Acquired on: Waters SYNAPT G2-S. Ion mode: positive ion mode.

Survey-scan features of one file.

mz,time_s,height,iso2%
129.015,27,5.9e4,15
182.963,28,3.5e5,-
110.009,28,3.7e4,-
196.989,28,1.7e4,-
185.962,28,1.1e4,-
154.968,28,1.0e4,-
309.165,29,1.3e4,-
143.082,33,1.2e5,-
162.113,33,3.8e4,-
118.086,33,3.1e4,-
203.150,33,2.1e4,-
381.079,33,1.4e4,-
225.123,33,1.1e4,-
198.087,34,1.9e4,-
127.050,35,1.8e4,-
259.093,35,1.5e4,-
128.107,37,1.8e4,-
212.103,37,1.7e4,4
123.055,37,1.1e4,-
130.050,38,1.9e4,-
173.092,38,1.4e4,-
114.055,38,1.2e4,-
174.088,38,1.1e4,-
215.016,40,5.6e4,-
231.098,40,4.2e4,-
196.061,40,2.1e4,-
116.071,40,1.1e4,-
213.087,40,1.0e4,-
160.133,41,2.5e4,-
186.087,41,1.6e4,-
146.093,42,1.9e5,-
217.130,42,1.5e5,-
217.154,42,2.4e4,-
469.105,42,2.4e4,-
286.140,42,2.2e4,-
267.059,42,1.9e4,-
209.056,42,1.7e4,-
121.040,42,1.1e4,-
158.118,43,1.5e6,-
139.051,43,1.1e5,-
